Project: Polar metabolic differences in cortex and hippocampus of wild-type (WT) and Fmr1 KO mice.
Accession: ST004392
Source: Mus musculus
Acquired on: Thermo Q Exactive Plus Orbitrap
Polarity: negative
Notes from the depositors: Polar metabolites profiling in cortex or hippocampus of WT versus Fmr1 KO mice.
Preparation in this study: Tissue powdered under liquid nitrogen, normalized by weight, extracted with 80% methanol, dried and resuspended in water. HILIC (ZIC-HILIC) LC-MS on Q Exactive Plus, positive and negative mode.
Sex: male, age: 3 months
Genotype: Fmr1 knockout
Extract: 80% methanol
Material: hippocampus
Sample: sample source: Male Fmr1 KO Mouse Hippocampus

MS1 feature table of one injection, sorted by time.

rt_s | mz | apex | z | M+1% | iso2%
715 | 134.035 | 1.6e5 | - | - | -
715 | 136.051 | 1.5e5 | - | - | -
715 | 118.040 | 1.5e5 | - | - | -
715 | 157.051 | 1.4e5 | - | - | -
715 | 133.051 | 1.1e5 | - | - | -
715 | 175.062 | 1.1e5 | - | - | -
715 | 130.040 | 1.1e5 | - | - | -
715 | 108.019 | 1.1e5 | - | - | -
715 | 186.078 | 1.0e5 | - | - | -
715 | 107.024 | 8.4e4 | - | - | -
715 | 150.066 | 8.2e4 | - | - | -
715 | 254.991 | 7.5e4 | - | - | -
715 | 187.062 | 6.7e4 | - | - | -
715 | 173.046 | 6.7e4 | - | - | -
715 | 149.046 | 6.2e4 | - | - | -
715 | 172.062 | 6.2e4 | - | - | -
715 | 93.008 | 5.8e4 | - | - | -
715 | 146.071 | 5.3e4 | - | - | -
715 | 214.072 | 4.6e4 | - | - | -
715 | 225.089 | 4.5e4 | - | - | -
715 | 116.024 | 4.5e4 | - | - | -
715 | 177.077 | 4.3e4 | - | - | -
715 | 135.029 | 3.6e4 | - | - | -
715 | 174.066 | 3.5e4 | - | - | -
715 | 110.023 | 3.5e4 | - | - | -
715 | 150.030 | 3.4e4 | - | - | -
717 | 133.040 | 4.8e4 | - | - | -
717 | 123.901 | 4.0e4 | - | - | -
718 | 126.055 | 3.4e4 | - | - | -
720 | 248.023 | 4.9e4 | - | - | -
721 | 85.028 | 3.1e5 | - | - | -
721 | 543.951 | 2.2e5 | 1 | 28 | 20
721 | 130.086 | 1.7e5 | - | - | -
721 | 134.864 | 5.9e4 | - | - | -
721 | 271.473 | 4.8e4 | - | - | -
721 | 133.991 | 3.7e4 | - | - | -
721 | 238.011 | 3.3e4 | - | - | -
723 | 132.867 | 1.0e5 | - | - | -
723 | 565.934 | 3.7e4 | 1 | 42 | -
723 | 152.926 | 3.7e4 | - | - | -
723 | 137.060 | 3.2e4 | - | - | -
723 | 522.987 | 8.5e4 | - | - | -
724 | 237.007 | 3.2e5 | - | - | -
729 | 202.073 | 5.8e4 | - | - | -
729 | 144.056 | 5.5e4 | - | - | -
729 | 177.077 | 5.4e4 | - | - | -
729 | 160.051 | 4.7e4 | - | - | -
729 | 173.046 | 4.1e4 | - | - | -
729 | 146.035 | 4.0e4 | - | - | -
729 | 139.050 | 3.7e4 | - | - | -
730 | 158.943 | 5.6e4 | - | - | -
730 | 112.039 | 3.7e4 | - | - | -
731 | 121.028 | 2.8e5 | - | - | -
731 | 80.964 | 7.6e4 | - | - | -
731 | 118.950 | 5.1e4 | - | - | -
731 | 116.024 | 4.1e4 | - | - | -
734 | 125.034 | 4.9e4 | - | - | -
734 | 204.913 | 3.7e4 | - | - | -
736 | 176.941 | 7.5e4 | - | - | -
736 | 162.959 | 5.3e4 | - | - | -
736 | 196.928 | 4.0e4 | - | - | -
736 | 485.199 | 3.3e4 | - | - | -
737 | 129.091 | 2.0e5 | - | - | -
737 | 323.146 | 7.1e4 | - | - | -
737 | 224.915 | 3.6e4 | - | - | -
737 | 206.163 | 3.2e4 | - | - | -
739 | 136.948 | 6.3e4 | - | - | -
739 | 97.039 | 4.0e4 | - | - | -
739 | 192.919 | 3.8e4 | - | - | -
739 | 164.046 | 3.6e4 | - | - | -
739 | 228.932 | 3.5e4 | - | - | -
739 | 160.892 | 3.2e4 | - | - | -
740 | 145.051 | 2.0e5 | - | - | -
740 | 110.035 | 6.9e4 | - | - | -
740 | 149.046 | 5.2e4 | - | - | -
740 | 202.073 | 5.0e4 | - | - | -
740 | 160.051 | 4.9e4 | - | - | -
740 | 152.046 | 3.9e4 | - | - | -
740 | 173.046 | 3.9e4 | - | - | -
740 | 146.035 | 3.6e4 | - | - | -
740 | 198.923 | 3.6e4 | - | - | -
740 | 178.061 | 3.5e4 | - | - | -
740 | 210.931 | 3.3e4 | - | - | -
740 | 138.066 | 3.2e4 | - | - | -
740 | 214.073 | 3.2e4 | - | - | -
742 | 131.035 | 1.5e5 | - | - | -
742 | 116.024 | 5.0e4 | - | - | -
742 | 216.089 | 4.0e4 | - | - | -
742 | 166.061 | 3.7e4 | - | - | -
742 | 190.073 | 3.7e4 | - | - | -
742 | 135.055 | 3.5e4 | - | - | -
742 | 210.078 | 3.2e4 | - | - | -
742 | 174.066 | 3.2e4 | - | - | -
743 | 316.848 | 4.3e4 | - | - | -
743 | 328.059 | 4.4e4 | 1 | 12 | -
745 | 189.003 | 4.2e4 | - | - | -
746 | 240.871 | 2.0e5 | - | - | -
746 | 234.872 | 1.3e5 | - | - | -
746 | 242.873 | 9.8e4 | - | - | -
746 | 315.849 | 3.8e4 | - | - | -
746 | 312.850 | 3.7e4 | - | - | -
747 | 238.870 | 1.5e5 | - | - | -
747 | 237.871 | 1.3e5 | - | - | -
747 | 239.871 | 7.9e4 | - | - | -
747 | 318.848 | 4.6e4 | - | - | -
747 | 162.892 | 4.5e4 | - | - | -
749 | 236.870 | 7.8e4 | - | - | -
749 | 230.151 | 7.5e4 | - | - | -
750 | 143.107 | 2.4e5 | - | - | -
750 | 110.023 | 1.9e5 | - | - | -
750 | 99.019 | 5.3e4 | - | - | -
750 | 286.057 | 3.4e4 | - | - | -
752 | 96.976 | 8.6e4 | - | - | -
755 | 131.035 | 1.1e5 | - | - | -
755 | 322.067 | 9.3e4 | - | - | -
755 | 533.174 | 3.7e4 | - | - | -
756 | 132.056 | 3.0e5 | - | - | -
756 | 121.028 | 2.8e5 | - | - | -
756 | 143.107 | 2.6e5 | - | - | -
756 | 159.527 | 6.6e4 | - | - | -
756 | 173.046 | 3.4e4 | - | - | -
756 | 164.115 | 3.2e4 | - | - | -
758 | 216.051 | 1.4e5 | - | - | -
758 | 203.088 | 6.0e4 | - | - | -
758 | 336.899 | 3.7e4 | - | - | -
758 | 488.137 | 3.5e4 | - | - | -
758 | 185.077 | 3.4e4 | - | - | -
759 | 110.024 | 2.9e5 | 1 | 7 | -
759 | 146.045 | 8.6e4 | - | - | -
759 | 196.061 | 6.4e4 | - | - | -
759 | 358.019 | 4.5e4 | 1 | 14 | -
759 | 244.167 | 4.3e4 | - | - | -
759 | 424.036 | 3.4e4 | 1 | 17 | -
759 | 319.064 | 2.2e5 | - | - | -
759 | 440.022 | 5.3e4 | 1 | 14 | -
761 | 284.041 | 9.2e4 | - | - | -
761 | 462.004 | 5.7e4 | 1 | 13 | -
761 | 139.006 | 3.2e4 | - | - | -
761 | 364.026 | 9.0e4 | - | - | -
762 | 122.035 | 2.2e5 | - | - | -
762 | 131.035 | 2.1e5 | - | - | -
762 | 121.040 | 2.0e5 | - | - | -
762 | 121.051 | 2.0e5 | - | - | -
762 | 134.035 | 1.8e5 | - | - | -
762 | 163.062 | 1.6e5 | - | - | -
762 | 133.051 | 1.4e5 | - | - | -
762 | 175.062 | 1.3e5 | - | - | -
762 | 107.024 | 1.0e5 | - | - | -
762 | 82.040 | 9.8e4 | - | - | -
762 | 189.077 | 9.1e4 | - | - | -
762 | 124.050 | 8.7e4 | - | - | -
762 | 95.024 | 8.4e4 | - | - | -
762 | 172.061 | 7.3e4 | - | - | -
762 | 93.008 | 7.3e4 | - | - | -
762 | 125.034 | 6.3e4 | - | - | -
762 | 116.024 | 5.8e4 | - | - | -
762 | 184.062 | 5.6e4 | - | - | -
762 | 214.073 | 4.8e4 | - | - | -
762 | 178.061 | 4.0e4 | - | - | -
762 | 213.089 | 3.9e4 | - | - | -
762 | 188.057 | 3.7e4 | - | - | -
762 | 183.067 | 3.7e4 | - | - | -
762 | 191.057 | 3.4e4 | - | - | -
762 | 138.030 | 3.4e4 | - | - | -
762 | 204.089 | 3.3e4 | - | - | -
762 | 158.071 | 3.3e4 | - | - | -
762 | 120.019 | 3.2e4 | - | - | -
762 | 241.084 | 3.2e4 | - | - | -
762 | 211.073 | 3.2e4 | - | - | -
762 | 287.039 | 3.6e4 | - | - | -
763 | 145.051 | 3.0e5 | - | - | -
763 | 88.039 | 2.8e5 | - | - | -
763 | 112.050 | 2.5e5 | - | - | -
763 | 83.024 | 2.4e5 | - | - | -
763 | 148.051 | 1.9e5 | - | - | -
763 | 91.029 | 1.8e5 | - | - | -
763 | 136.051 | 1.8e5 | - | - | -
763 | 120.056 | 1.7e5 | - | - | -
763 | 92.024 | 1.4e5 | - | - | -
763 | 82.028 | 1.4e5 | - | - | -
763 | 118.040 | 1.3e5 | - | - | -
763 | 265.057 | 1.1e5 | - | - | -
763 | 165.018 | 1.0e5 | - | - | -
763 | 186.078 | 1.0e5 | - | - | -
763 | 150.066 | 9.2e4 | - | - | -
763 | 162.066 | 9.1e4 | - | - | -
763 | 149.046 | 9.0e4 | - | - | -
763 | 132.029 | 7.7e4 | - | - | -
763 | 185.090 | 7.2e4 | - | - | -
763 | 160.051 | 7.0e4 | - | - | -
763 | 187.062 | 6.8e4 | - | - | -
763 | 137.035 | 6.5e4 | - | - | -
763 | 202.073 | 6.4e4 | - | - | -
763 | 146.035 | 6.0e4 | - | - | -
763 | 119.024 | 5.5e4 | - | - | -
763 | 97.039 | 5.3e4 | - | - | -
763 | 86.023 | 4.7e4 | - | - | -
763 | 166.061 | 4.0e4 | - | - | -
763 | 228.089 | 3.8e4 | - | - | -
763 | 96.055 | 3.3e4 | - | - | -
